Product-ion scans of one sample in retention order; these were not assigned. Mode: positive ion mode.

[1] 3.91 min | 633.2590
m/z 207.0480: 838,
m/z 211.0770: 757,
m/z 224.0975: 854,
m/z 331.1827: 596,
m/z 451.2332: 596,
m/z 487.1433: 999,
m/z 538.3400: 596,
m/z 580.3160: 886,
m/z 615.2217: 951,
m/z 617.2272: 645

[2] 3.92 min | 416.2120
m/z 112.1137: 327,
m/z 112.1183: 344,
m/z 137.0699: 298,
m/z 153.0054: 334,
m/z 259.9814: 398,
m/z 274.1392: 349,
m/z 316.1498: 999,
m/z 316.1635: 411,
m/z 357.0910: 443,
m/z 373.1933: 416

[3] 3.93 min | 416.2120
m/z 80.0573: 339,
m/z 112.1127: 339,
m/z 137.0682: 515,
m/z 143.1152: 293,
m/z 174.1581: 340,
m/z 214.1308: 288,
m/z 217.1201: 318,
m/z 316.1499: 999,
m/z 376.2475: 272,
m/z 398.2125: 364

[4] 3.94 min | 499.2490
m/z 155.0711: 483,
m/z 155.0814: 420,
m/z 180.1154: 424,
m/z 221.0970: 537,
m/z 281.1494: 481,
m/z 306.0609: 810,
m/z 328.2094: 848,
m/z 379.1055: 999,
m/z 427.0606: 415,
m/z 481.2297: 424

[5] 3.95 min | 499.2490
m/z 99.0477: 523,
m/z 177.1140: 342,
m/z 263.1487: 491,
m/z 274.1259: 401,
m/z 313.1530: 654,
m/z 366.1431: 342,
m/z 379.1016: 999,
m/z 395.1427: 350,
m/z 454.8859: 453,
m/z 455.1942: 364

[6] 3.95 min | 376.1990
m/z 84.0816: 999,
m/z 84.0860: 531,
m/z 126.0891: 126,
m/z 127.0389: 136,
m/z 144.0943: 154,
m/z 144.1028: 400,
m/z 164.0708: 134,
m/z 166.0914: 98,
m/z 271.0946: 244,
m/z 307.1246: 123

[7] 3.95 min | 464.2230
m/z 112.1093: 503,
m/z 146.0452: 187,
m/z 176.0333: 187,
m/z 184.0716: 284,
m/z 246.1359: 999,
m/z 303.1980: 198,
m/z 390.1741: 394,
m/z 405.2190: 184,
m/z 447.2183: 179,
m/z 464.2238: 698

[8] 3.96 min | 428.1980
m/z 125.0606: 145,
m/z 136.0779: 84,
m/z 144.0806: 77,
m/z 213.1620: 104,
m/z 267.1137: 115,
m/z 318.2304: 123,
m/z 374.2260: 89,
m/z 410.2159: 999,
m/z 411.2301: 280,
m/z 428.1990: 131

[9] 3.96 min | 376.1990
m/z 84.0807: 947,
m/z 84.0867: 625,
m/z 127.0416: 246,
m/z 144.1013: 999,
m/z 144.1092: 257,
m/z 162.1049: 193,
m/z 206.1182: 317,
m/z 294.1784: 248,
m/z 316.2132: 197,
m/z 319.1761: 221

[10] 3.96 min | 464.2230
m/z 83.0871: 161,
m/z 112.1126: 710,
m/z 246.1342: 970,
m/z 284.0997: 169,
m/z 319.9744: 172,
m/z 372.1709: 218,
m/z 390.1729: 999,
m/z 390.1940: 200,
m/z 393.2183: 192,
m/z 447.2021: 162

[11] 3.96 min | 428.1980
m/z 112.1122: 385,
m/z 179.1369: 135,
m/z 319.0355: 160,
m/z 332.2085: 176,
m/z 392.2135: 126,
m/z 410.2192: 999,
m/z 411.1787: 141,
m/z 411.2203: 260,
m/z 412.1953: 151,
m/z 428.2003: 307

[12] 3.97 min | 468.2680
m/z 211.1612: 168,
m/z 288.2295: 999,
m/z 288.2387: 561,
m/z 316.1229: 155,
m/z 318.1674: 140,
m/z 428.1322: 143,
m/z 450.2051: 160,
m/z 450.2195: 153,
m/z 450.2947: 210,
m/z 451.2247: 220

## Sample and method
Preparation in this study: Root exudates analyzed by UPLC coupled to Xevo G2-XS Q-TOF mass spectrometer in fast DDA mode.
Run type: pooled QC
Project: CoverCrop RootExudates LCMS/MS DDA
